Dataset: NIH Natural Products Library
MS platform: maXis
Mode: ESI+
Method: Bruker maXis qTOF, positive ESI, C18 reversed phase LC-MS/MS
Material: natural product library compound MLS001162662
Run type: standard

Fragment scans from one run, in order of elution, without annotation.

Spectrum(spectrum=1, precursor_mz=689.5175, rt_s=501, Mz=np.array([689.518, 686.414, 686.447, 125.059, 517.695, 686.771, 336.299, 360.328, 531.323, 584.579, 653.153, 166.091, 353.156, 413.263, 123.944, 593.288, 685.460, 209.077, 286.992, 483.377, 169.051, 281.937, 532.852, 259.066, 620.390, 634.554, 265.956, 292.143, 315.183, 332.822, 459.404, 541.520, 116.121, 201.167, 263.981, 310.315]), abundance=np.array([1000, 44, 38, 36, 33, 32, 30, 29, 29, 29, 29, 28, 28, 28, 28, 26, 25, 25, 25, 25, 24, 24, 24, 23, 23, 23, 23, 23, 23, 23, 23, 23, 22, 22, 22, 22]))

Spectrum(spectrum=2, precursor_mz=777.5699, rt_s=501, Mz=np.array([777.569, 775.460, 690.416, 711.377, 774.360, 543.834, 158.973, 481.265, 133.083, 442.314, 709.430, 773.629, 117.088, 174.227, 283.245, 774.509, 266.026, 437.131, 173.123, 288.907, 156.987, 441.290, 688.576, 774.958, 278.914, 675.902, 711.568, 256.870, 637.365, 709.509, 333.007, 451.191, 609.900, 611.420, 761.542, 179.102]), abundance=np.array([1000, 205, 190, 183, 183, 171, 168, 168, 165, 165, 165, 165, 162, 162, 162, 162, 159, 156, 153, 147, 144, 144, 144, 144, 141, 141, 141, 138, 138, 138, 135, 135, 131, 131, 128, 125]))

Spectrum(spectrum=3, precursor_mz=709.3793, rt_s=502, Mz=np.array([707.169, 709.372, 707.465, 705.496, 371.165, 694.342, 707.476, 303.232, 315.780, 657.670, 302.068, 387.214, 184.883, 128.948, 465.151, 572.711, 705.449, 707.549, 495.313, 662.424, 472.166, 677.995, 244.104, 706.972, 207.124, 371.288, 425.368, 677.419, 534.383, 541.117, 570.474]), abundance=np.array([1000, 256, 145, 108, 102, 94, 88, 79, 77, 71, 68, 68, 64, 59, 57, 57, 57, 57, 56, 56, 55, 55, 54, 54, 52, 52, 52, 52, 51, 51, 51]))

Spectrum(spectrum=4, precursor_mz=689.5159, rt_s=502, Mz=np.array([689.517, 686.442, 639.411, 687.457, 687.987, 515.428, 248.989, 170.020, 400.262, 423.347, 359.030, 213.041, 218.044, 353.242, 486.234, 505.938, 384.184, 555.120, 687.411, 291.165, 97.100, 317.896, 422.213, 686.781, 405.279, 509.234, 129.986, 266.023, 687.494, 624.288, 686.927, 270.247, 312.324, 525.258, 622.439, 224.095]), abundance=np.array([1000, 101, 67, 63, 63, 56, 51, 49, 48, 47, 46, 45, 45, 45, 45, 45, 44, 44, 44, 43, 42, 42, 42, 42, 41, 41, 40, 40, 40, 39, 39, 38, 38, 38, 38, 37]))

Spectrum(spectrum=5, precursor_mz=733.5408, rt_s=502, Mz=np.array([733.537, 95.086, 385.168, 443.273, 371.240, 615.433, 226.951, 481.060, 730.912, 147.081, 399.209, 574.880, 699.004, 354.969, 730.551, 490.293, 206.134, 415.090, 635.095, 721.814, 241.054, 328.219, 603.708, 653.891, 134.084, 269.952, 519.657, 135.007, 338.196, 604.402, 243.935, 265.968, 317.257, 623.333, 718.343, 383.182]), abundance=np.array([1000, 180, 154, 154, 151, 151, 148, 148, 148, 145, 145, 145, 145, 141, 141, 138, 135, 135, 135, 135, 129, 129, 129, 129, 125, 125, 125, 122, 122, 119, 116, 116, 116, 116, 116, 113]))

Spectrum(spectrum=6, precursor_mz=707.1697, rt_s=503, Mz=np.array([707.169, 705.534, 197.975, 628.586, 693.345, 184.902, 704.518, 705.477, 265.964, 368.971, 705.397, 149.099, 300.062, 335.059, 703.452, 288.011, 306.202, 359.015, 232.133, 623.353, 693.426, 579.959, 340.869, 357.068, 368.792, 491.175, 129.985, 638.707, 194.124, 306.073, 355.070, 437.126, 677.435, 378.196, 479.006, 670.356]), abundance=np.array([1000, 207, 143, 135, 135, 127, 125, 110, 108, 106, 106, 104, 104, 104, 104, 102, 102, 102, 100, 100, 100, 98, 96, 96, 96, 96, 92, 92, 90, 90, 90, 90, 88, 86, 86, 86]))

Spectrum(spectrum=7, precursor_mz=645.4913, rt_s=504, Mz=np.array([645.489, 291.111, 347.178, 235.045, 643.417, 643.377, 642.422, 175.037, 397.345, 642.960, 402.303, 562.369, 158.963, 234.934, 642.920, 311.948, 245.942, 400.449, 449.016, 173.206, 235.072, 372.163, 545.459, 587.499, 342.304, 348.175, 558.943, 611.932, 616.400, 173.128, 355.145, 460.236, 563.422, 607.935, 298.148, 278.040]), abundance=np.array([1000, 70, 69, 61, 45, 42, 39, 39, 38, 38, 37, 37, 37, 36, 36, 35, 34, 34, 34, 34, 33, 33, 33, 33, 32, 32, 32, 32, 32, 31, 31, 31, 31, 31, 31, 30]))

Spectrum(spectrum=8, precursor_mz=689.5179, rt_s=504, Mz=np.array([689.521, 686.440, 687.451, 687.806, 243.946, 685.478, 352.797, 644.626, 686.797, 181.084, 332.198, 608.019, 686.958, 505.329, 633.451, 360.321, 151.145, 550.958, 576.207, 685.947, 249.124, 129.988, 137.062, 226.947, 265.966, 330.249, 654.879, 686.301, 169.193, 300.693, 357.207, 384.145, 615.566, 169.051, 228.214, 605.416]), abundance=np.array([1000, 211, 162, 136, 116, 116, 107, 95, 93, 91, 91, 89, 89, 87, 85, 84, 82, 82, 80, 78, 71, 69, 69, 69, 69, 69, 69, 69, 67, 67, 67, 67, 67, 65, 64, 64]))

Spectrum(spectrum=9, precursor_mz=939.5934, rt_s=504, Mz=np.array([939.593, 219.173, 661.402, 226.956, 158.958, 662.415, 937.611, 448.240, 203.071, 616.410, 886.535, 216.919, 425.146, 603.512, 660.320, 476.357, 717.430, 265.967, 307.077, 331.172, 639.440, 129.988, 150.060, 849.722, 517.269, 717.484, 312.109, 464.911, 631.391, 883.551, 675.380, 193.958, 260.102, 301.042, 449.754, 491.144]), abundance=np.array([1000, 124, 88, 70, 63, 54, 54, 53, 47, 42, 42, 41, 41, 40, 40, 39, 39, 38, 38, 38, 38, 37, 37, 37, 36, 36, 35, 35, 35, 35, 35, 34, 34, 34, 34, 34]))

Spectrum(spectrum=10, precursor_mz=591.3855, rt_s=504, Mz=np.array([591.392, 589.430, 525.292, 589.382, 371.161, 213.080, 310.321, 588.544, 121.063, 130.056, 243.122, 480.260, 307.262, 180.873, 268.303, 283.275, 405.227, 212.060, 545.343, 589.701, 193.041, 196.073, 479.265, 331.165, 589.309, 315.186, 421.251, 587.895, 354.676, 137.059, 555.870, 536.345, 252.873, 308.820, 549.763, 588.290]), abundance=np.array([1000, 390, 385, 379, 338, 318, 302, 302, 297, 282, 282, 267, 261, 256, 251, 246, 246, 236, 236, 236, 231, 231, 226, 220, 220, 215, 215, 215, 210, 205, 200, 195, 190, 190, 190, 190]))

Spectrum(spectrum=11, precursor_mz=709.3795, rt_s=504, Mz=np.array([709.382, 707.165, 695.356, 693.344, 371.163, 707.480, 574.233, 706.466, 706.914, 587.427, 391.195, 337.856, 333.058, 507.202, 532.104, 598.277, 693.804, 705.460, 216.921, 361.028, 147.117, 243.952, 318.194, 438.772, 522.251, 654.324, 260.144, 271.075, 515.677, 696.423, 129.993, 330.249, 390.727, 621.928, 214.971, 374.879]), abundance=np.array([1000, 747, 595, 544, 481, 399, 374, 361, 354, 342, 329, 316, 310, 310, 310, 310, 304, 304, 297, 297, 291, 291, 291, 291, 291, 291, 285, 285, 285, 285, 279, 279, 279, 279, 272, 272]))

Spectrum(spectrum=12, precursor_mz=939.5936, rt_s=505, Mz=np.array([939.588, 265.958, 219.168, 158.977, 301.192, 226.848, 465.222, 379.920, 226.953, 529.298, 831.594, 888.321, 231.091, 582.378, 584.378, 449.274, 693.070, 219.188, 341.888, 893.090, 215.059, 663.541, 243.958, 259.932, 508.170, 675.085, 424.355, 860.962, 880.665, 275.150, 338.991, 461.245, 310.978, 344.052, 529.399, 589.348]), abundance=np.array([1000, 94, 93, 72, 67, 66, 63, 62, 60, 56, 56, 56, 55, 55, 55, 53, 53, 52, 52, 52, 51, 51, 50, 50, 50, 50, 48, 48, 48, 47, 47, 47, 46, 46, 46, 46]))

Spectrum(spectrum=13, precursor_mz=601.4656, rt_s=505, Mz=np.array([601.465, 226.950, 599.449, 316.899, 366.220, 598.390, 129.985, 198.957, 218.085, 441.039, 496.776, 104.009, 383.463, 262.867, 140.146, 186.807, 207.061, 554.979, 599.865, 249.143, 117.088, 222.195, 573.816, 599.347, 371.159, 187.193, 289.202, 341.796, 184.845, 369.197, 491.780, 599.388, 529.880, 571.406, 599.914, 380.251]), abundance=np.array([1000, 123, 120, 62, 59, 59, 53, 51, 50, 50, 49, 48, 48, 47, 46, 46, 46, 46, 46, 44, 43, 43, 43, 43, 42, 41, 41, 41, 40, 40, 40, 40, 39, 39, 39, 37]))

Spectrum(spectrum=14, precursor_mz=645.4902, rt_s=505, Mz=np.array([645.492, 291.115, 347.172, 371.158, 385.230, 611.423, 147.116, 642.445, 625.069, 283.252, 643.418, 642.923, 643.509, 641.956, 609.355, 158.966, 511.307, 288.143, 420.869, 525.212, 615.373, 373.135, 103.077, 235.052, 478.214, 144.934, 145.111, 290.025, 315.158, 292.115, 297.938, 303.908, 467.860, 592.400, 642.395, 643.379]), abundance=np.array([1000, 254, 188, 124, 112, 100, 98, 92, 90, 86, 84, 77, 77, 75, 73, 69, 69, 67, 67, 67, 67, 66, 64, 64, 64, 63, 63, 63, 63, 61, 61, 61, 61, 61, 61, 61]))

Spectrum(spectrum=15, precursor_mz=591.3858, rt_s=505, Mz=np.array([591.377, 479.254, 588.687, 481.267, 349.214, 589.390, 589.432, 174.090, 364.254, 435.215, 475.294, 589.875, 533.393, 563.385, 185.092, 253.085, 404.358, 130.160, 151.076, 310.333, 441.299, 500.246, 534.655, 508.399, 534.374, 372.155, 557.464, 485.317, 515.352, 323.316, 546.390, 554.374, 588.566, 193.052, 212.069, 209.117]), abundance=np.array([1000, 455, 394, 364, 354, 338, 328, 283, 268, 268, 268, 258, 252, 252, 247, 247, 247, 237, 222, 222, 222, 222, 222, 217, 217, 212, 212, 207, 207, 202, 202, 202, 202, 197, 197, 192]))

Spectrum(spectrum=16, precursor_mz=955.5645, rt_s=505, Mz=np.array([953.658, 207.910, 379.906, 197.981, 135.012, 293.867, 559.358, 447.941, 203.046, 284.133, 175.163, 227.079, 476.201, 532.205, 847.513, 527.230, 555.471, 372.163, 255.933, 464.881, 172.032, 298.224, 317.126, 447.196, 773.845, 302.864, 175.944, 375.183, 504.176, 528.145, 233.181, 430.907, 507.148, 533.055, 952.633, 260.167]), abundance=np.array([1000, 598, 587, 565, 554, 554, 533, 511, 500, 489, 478, 478, 478, 478, 478, 467, 467, 446, 435, 435, 424, 424, 424, 424, 424, 413, 391, 391, 391, 391, 380, 380, 380, 380, 370, 359]))

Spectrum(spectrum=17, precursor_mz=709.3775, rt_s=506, Mz=np.array([709.381, 707.446, 693.337, 707.502, 371.164, 695.341, 184.887, 226.952, 270.978, 489.173, 599.378, 259.111, 482.428, 635.793, 556.377, 331.096, 371.265, 447.137, 694.354, 705.904, 667.376, 108.946, 463.320, 211.041, 189.017, 666.441, 677.886, 301.035, 324.330, 707.128, 216.922, 379.917, 654.342, 676.410, 693.423, 706.951]), abundance=np.array([1000, 521, 475, 467, 350, 337, 329, 325, 325, 242, 238, 233, 233, 225, 221, 217, 217, 217, 217, 217, 208, 204, 204, 200, 196, 196, 196, 192, 192, 188, 183, 183, 179, 179, 179, 175]))

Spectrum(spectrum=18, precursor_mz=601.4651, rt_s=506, Mz=np.array([601.464, 598.393, 599.401, 129.986, 133.092, 570.978, 243.116, 176.039, 226.950, 569.367, 517.287, 599.695, 106.952, 257.911, 265.965, 599.490, 173.188, 197.973, 562.875, 598.540, 599.445, 266.172, 365.238, 399.681, 516.572, 317.924, 501.346, 274.913, 485.357, 562.473, 567.901, 103.919, 173.159, 403.914, 425.232, 557.387]), abundance=np.array([1000, 310, 129, 88, 85, 82, 81, 76, 72, 68, 62, 62, 61, 61, 61, 61, 59, 59, 59, 59, 59, 58, 58, 58, 58, 57, 57, 55, 55, 55, 55, 54, 54, 54, 54, 54]))

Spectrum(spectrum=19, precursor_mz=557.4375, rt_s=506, Mz=np.array([557.438, 554.870, 554.368, 531.939, 184.905, 555.321, 271.121, 283.259, 504.314, 257.161, 521.310, 137.129, 124.113, 419.498, 305.148, 393.285, 522.734, 555.860, 317.179, 249.162, 297.262, 216.916, 288.160, 516.373, 453.837, 555.288]), abundance=np.array([1000, 131, 91, 58, 57, 52, 49, 48, 48, 47, 46, 45, 44, 43, 42, 42, 42, 42, 41, 39, 39, 38, 38, 37, 33, 31]))

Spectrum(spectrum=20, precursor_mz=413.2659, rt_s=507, Mz=np.array([371.163, 172.121, 411.275, 226.944, 244.014, 107.967, 286.123, 301.138, 373.316, 277.138, 237.109, 279.083, 244.114, 254.245, 265.822, 189.006, 297.282, 409.872]), abundance=np.array([1000, 622, 567, 544, 522, 478, 444, 433, 433, 422, 400, 355, 322, 322, 322, 233, 156, 56]))

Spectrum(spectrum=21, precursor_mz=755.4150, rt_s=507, Mz=np.array([711.381, 712.382, 695.350, 710.383, 713.385, 696.352, 697.354, 694.352, 655.314, 714.393, 489.178, 387.208, 656.319]), abundance=np.array([1000, 554, 195, 170, 161, 63, 39, 33, 32, 30, 27, 20, 20]))

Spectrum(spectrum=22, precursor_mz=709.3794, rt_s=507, Mz=np.array([709.378, 707.461, 693.351, 129.982, 226.953, 451.994, 371.185, 707.173, 155.127, 346.185, 167.110, 578.345, 706.521, 706.556, 371.160, 672.388, 388.048, 186.127, 299.018, 381.155, 449.248, 673.385, 301.162, 258.823, 352.790, 369.882, 509.885, 571.254, 697.331, 255.243, 289.154, 375.199, 447.958, 678.482, 127.037, 311.937]), abundance=np.array([1000, 550, 497, 490, 456, 396, 383, 383, 376, 376, 356, 356, 356, 356, 349, 349, 342, 335, 335, 329, 329, 329, 315, 309, 309, 309, 309, 309, 309, 302, 302, 302, 302, 302, 295, 295]))

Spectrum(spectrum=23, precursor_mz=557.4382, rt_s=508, Mz=np.array([557.441, 554.871, 171.055, 166.093, 554.380, 404.746, 181.081, 555.353, 311.292, 445.262, 391.246, 555.881, 324.914, 214.966, 312.278, 495.884, 214.149, 131.896, 511.401, 555.672, 330.278, 357.145, 471.401, 555.404, 99.069, 152.044, 158.968, 554.468, 157.142, 283.262]), abundance=np.array([1000, 136, 91, 88, 79, 76, 73, 73, 71, 71, 68, 67, 65, 64, 64, 64, 62, 61, 61, 61, 58, 58, 58, 58, 56, 56, 56, 56, 55, 55]))

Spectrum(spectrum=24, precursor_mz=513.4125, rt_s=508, Mz=np.array([513.412, 226.956, 510.848, 244.051, 316.173, 508.686, 423.494, 464.224, 328.252, 189.017, 400.282, 510.807, 182.085, 184.880, 220.862, 306.979, 175.090, 457.376, 511.428, 511.824, 468.286, 324.218, 436.245, 132.980, 151.968, 443.303, 158.969, 479.416, 218.870, 215.164, 362.444, 406.289, 475.328]), abundance=np.array([1000, 68, 61, 58, 58, 58, 55, 54, 53, 51, 51, 51, 50, 50, 50, 49, 48, 48, 48, 48, 47, 46, 45, 43, 43, 43, 42, 42, 39, 38, 38, 38, 38]))

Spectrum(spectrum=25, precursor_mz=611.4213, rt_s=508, Mz=np.array([611.425, 609.343, 184.893, 147.062, 576.391, 576.881, 115.115, 371.062, 151.140, 221.098, 312.306, 364.014, 561.402, 185.883, 485.212, 202.898, 437.335, 511.253, 200.964, 255.231, 543.435, 609.743, 269.870, 564.945, 133.983, 217.110, 282.280]), abundance=np.array([1000, 140, 125, 94, 93, 90, 88, 85, 79, 79, 71, 71, 71, 70, 70, 65, 65, 65, 64, 64, 61, 61, 59, 58, 56, 56, 56]))

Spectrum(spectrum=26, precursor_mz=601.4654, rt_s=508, Mz=np.array([601.467, 599.355, 598.899, 599.395, 598.395, 115.105, 599.438, 598.560, 570.893, 283.268, 177.134, 107.961, 226.959, 483.920, 233.074, 331.868, 366.230, 412.232, 557.495, 314.339, 322.161, 375.249, 400.035, 531.357, 260.125, 495.299, 158.966, 243.927, 529.069, 424.256, 460.779, 135.003, 259.945, 598.039, 123.082, 352.793]), abundance=np.array([1000, 424, 384, 341, 283, 261, 225, 214, 199, 192, 188, 185, 185, 177, 163, 163, 163, 163, 163, 156, 156, 152, 152, 152, 149, 149, 145, 145, 145, 141, 141, 134, 134, 134, 130, 130]))

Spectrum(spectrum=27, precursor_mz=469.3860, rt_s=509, Mz=np.array([469.386, 226.231, 158.974, 258.007, 199.989, 116.055, 395.051, 205.992, 342.076, 467.821, 164.081, 387.704, 467.193, 467.295, 200.868, 453.184, 383.666, 259.115, 311.301, 197.976, 392.228, 417.853, 437.335, 145.882, 341.336, 467.373, 270.237, 333.044, 415.289, 268.988, 312.232]), abundance=np.array([1000, 85, 72, 67, 66, 56, 56, 55, 55, 55, 54, 54, 52, 52, 51, 51, 50, 49, 47, 46, 46, 46, 46, 45, 45, 44, 42, 42, 42, 41, 41]))

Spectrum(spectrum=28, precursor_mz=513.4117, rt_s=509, Mz=np.array([513.410, 245.153, 175.954, 301.135, 364.151, 479.229, 131.009, 158.962, 174.863, 441.287, 473.222, 359.166, 437.268, 191.782, 372.248, 220.868, 325.130, 482.323, 123.079, 215.135, 295.087, 469.333, 173.946, 381.167, 446.338, 408.378]), abundance=np.array([1000, 89, 86, 84, 81, 79, 78, 76, 76, 76, 76, 75, 75, 73, 71, 70, 70, 70, 68, 68, 68, 68, 67, 65, 65, 63]))

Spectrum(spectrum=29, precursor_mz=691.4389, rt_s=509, Mz=np.array([691.436, 689.511, 251.092, 205.081, 519.284, 631.416, 688.479, 177.091, 632.427, 252.087, 365.279, 269.105, 127.075, 463.252, 607.607, 678.757, 681.383, 290.137, 688.138, 253.111, 480.240, 226.950, 234.083, 579.315, 159.182, 188.167, 195.060, 240.190, 310.289, 598.433, 629.500, 208.125, 233.077, 243.943, 444.305, 645.991]), abundance=np.array([1000, 875, 626, 512, 411, 387, 370, 367, 269, 232, 215, 212, 202, 202, 202, 199, 195, 189, 189, 185, 182, 175, 175, 175, 168, 168, 168, 168, 168, 168, 168, 165, 165, 165, 165, 165]))

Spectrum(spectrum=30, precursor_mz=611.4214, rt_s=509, Mz=np.array([611.423, 283.272, 255.228, 609.460, 227.199, 609.338, 522.611, 233.093, 111.008, 213.884, 391.093, 580.549, 608.029, 163.029, 487.323, 602.027, 351.229, 608.884, 157.137, 295.114, 565.167, 331.219, 97.098, 385.185, 205.099, 585.384]), abundance=np.array([1000, 149, 134, 119, 93, 86, 77, 75, 73, 71, 69, 65, 65, 63, 63, 63, 61, 61, 57, 57, 57, 56, 55, 55, 54, 54]))

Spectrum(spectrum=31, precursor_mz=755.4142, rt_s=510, Mz=np.array([711.381, 712.382, 710.383, 695.351, 713.385, 696.350, 655.320, 694.351, 697.346, 714.392, 489.185, 387.209, 331.147, 656.327, 507.188]), abundance=np.array([1000, 608, 240, 232, 156, 116, 46, 41, 37, 31, 27, 26, 22, 21, 21]))

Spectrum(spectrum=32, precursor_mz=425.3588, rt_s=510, Mz=np.array([425.363, 188.899, 173.078, 201.125, 242.137, 288.262, 205.042, 236.056, 136.915, 158.961, 276.999, 95.092, 270.142, 172.111, 323.320, 310.852, 306.209, 157.002, 181.050, 389.202, 410.247, 260.067, 311.291, 311.670, 326.941, 329.212, 356.167, 398.278, 409.268, 203.060, 206.046, 355.145, 422.217, 421.682, 371.166, 373.239]), abundance=np.array([1000, 157, 145, 145, 145, 145, 139, 139, 136, 133, 133, 127, 127, 124, 124, 118, 115, 112, 112, 112, 109, 107, 101, 101, 101, 101, 101, 98, 95, 92, 92, 92, 89, 86, 83, 77]))

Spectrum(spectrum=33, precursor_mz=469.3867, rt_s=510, Mz=np.array([469.387, 319.036, 172.111, 116.049, 185.119, 219.171, 467.800, 137.011, 321.194, 175.031, 217.104, 223.970, 252.778, 259.118, 356.087, 397.258, 265.193, 312.299, 407.261, 296.213, 343.126, 365.257, 467.296, 184.894, 410.078, 376.210, 454.533, 409.433, 299.197, 293.902, 441.833, 316.984]), abundance=np.array([1000, 134, 127, 106, 104, 102, 100, 96, 91, 85, 85, 85, 83, 83, 83, 83, 79, 72, 72, 68, 68, 68, 68, 66, 66, 64, 62, 57, 55, 53, 51, 49]))

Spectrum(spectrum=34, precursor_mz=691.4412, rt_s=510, Mz=np.array([691.444, 251.093, 269.102, 689.490, 519.292, 205.086, 459.275, 187.080, 169.060, 177.110, 689.535, 188.077, 177.093, 579.325, 631.414, 632.421, 688.118, 312.205, 571.407, 131.084, 101.022, 206.092, 224.095, 572.398, 233.079, 518.337, 189.090, 234.087, 161.097, 464.182, 159.079, 223.095, 152.098, 205.895, 233.150, 520.292]), abundance=np.array([1000, 847, 460, 444, 362, 317, 304, 235, 225, 223, 209, 201, 197, 182, 168, 161, 146, 141, 141, 139, 137, 134, 134, 134, 132, 132, 130, 130, 125, 122, 120, 120, 115, 115, 115, 115]))

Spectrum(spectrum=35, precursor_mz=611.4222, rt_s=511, Mz=np.array([611.425, 609.338, 283.260, 609.729, 540.141, 147.070, 563.470, 256.246, 501.734, 608.751, 424.743, 586.661, 243.123, 567.688, 186.883, 121.102, 173.154, 226.228, 285.013, 336.401, 592.324, 356.069, 541.359, 259.019, 305.179, 288.093, 608.864]), abundance=np.array([1000, 172, 76, 62, 61, 58, 57, 55, 55, 54, 53, 53, 50, 50, 49, 48, 48, 48, 46, 46, 46, 45, 45, 43, 42, 41, 40]))

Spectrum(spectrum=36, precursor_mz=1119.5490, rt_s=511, Mz=np.array([471.107, 172.116, 473.107, 472.106, 286.043, 116.053, 474.106, 475.102, 173.118, 128.139, 476.126, 465.223, 268.026, 270.026, 183.091, 174.107, 221.905, 377.127, 311.979, 167.069, 288.036, 470.313, 352.371, 1116.791, 104.100, 452.316, 669.069, 105.114, 285.181, 371.054, 117.058, 150.087, 173.786, 325.941, 394.059, 561.874]), abundance=np.array([1000, 810, 613, 371, 225, 205, 198, 192, 155, 107, 104, 99, 98, 94, 88, 79, 78, 78, 74, 73, 72, 70, 69, 69, 67, 67, 65, 64, 64, 64, 63, 63, 63, 63, 62, 62]))

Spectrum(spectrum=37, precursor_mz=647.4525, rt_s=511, Mz=np.array([647.449, 645.484, 291.119, 235.055, 158.962, 347.181, 628.642, 226.949, 645.395, 609.419, 423.883, 461.305, 288.930, 369.098, 593.405, 311.024, 644.717, 308.866, 311.129, 311.298, 136.980, 161.134, 174.932, 182.897, 292.130, 367.135, 359.151, 611.448, 160.019, 343.141, 386.259, 624.696, 644.925, 441.300, 611.401, 625.432]), abundance=np.array([1000, 838, 672, 411, 396, 396, 375, 339, 286, 276, 271, 271, 266, 260, 260, 255, 255, 250, 250, 245, 234, 234, 234, 234, 234, 234, 229, 229, 224, 224, 224, 224, 224, 219, 219, 219]))

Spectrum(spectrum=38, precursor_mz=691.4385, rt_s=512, Mz=np.array([269.102, 691.445, 251.090, 632.424, 631.413, 689.427, 233.081, 325.163, 226.949, 689.484, 187.077, 689.513, 571.404, 161.095, 205.083, 177.052, 459.276, 628.458, 166.163, 374.293, 688.469, 463.291, 218.971, 292.178, 519.283, 449.232, 218.150, 143.086, 252.096, 262.135, 265.968, 676.845, 311.294, 315.106, 114.928, 147.089]), abundance=np.array([1000, 899, 769, 641, 518, 490, 398, 398, 371, 344, 332, 313, 278, 262, 259, 247, 247, 239, 232, 232, 224, 212, 208, 208, 208, 205, 201, 197, 197, 197, 197, 197, 193, 193, 189, 189]))

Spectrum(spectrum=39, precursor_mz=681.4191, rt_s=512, Mz=np.array([679.462, 325.078, 147.118, 381.136, 269.014, 681.427, 271.007, 226.954, 401.101, 439.209, 645.911, 678.516, 484.016, 280.158, 191.086, 216.135, 311.298, 107.967, 604.203, 270.021, 244.123, 549.586, 162.136, 345.046, 514.228, 291.155, 327.077, 492.080, 326.069, 344.111, 148.121, 255.937, 256.096, 455.297, 135.001, 147.151]), abundance=np.array([1000, 948, 725, 686, 528, 402, 371, 288, 275, 275, 262, 262, 258, 253, 240, 236, 236, 227, 227, 223, 218, 218, 214, 214, 210, 205, 205, 205, 201, 197, 192, 192, 192, 192, 188, 183]))

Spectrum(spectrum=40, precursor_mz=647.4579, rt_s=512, Mz=np.array([647.448, 645.484, 347.175, 291.119, 226.949, 292.120, 189.165, 521.647, 629.771, 277.911, 167.116, 243.946, 612.420, 385.219, 432.433, 163.108, 147.116, 213.111, 533.312, 644.460, 285.017, 562.412, 158.194, 197.978, 307.189, 202.893, 289.095, 527.144, 311.930, 357.145, 440.174, 644.591, 107.088, 504.985, 644.384, 645.386]), abundance=np.array([1000, 684, 607, 544, 494, 443, 405, 399, 380, 342, 335, 329, 329, 323, 316, 310, 291, 291, 291, 291, 285, 285, 279, 279, 279, 266, 266, 266, 260, 260, 260, 260, 253, 253, 253, 253]))
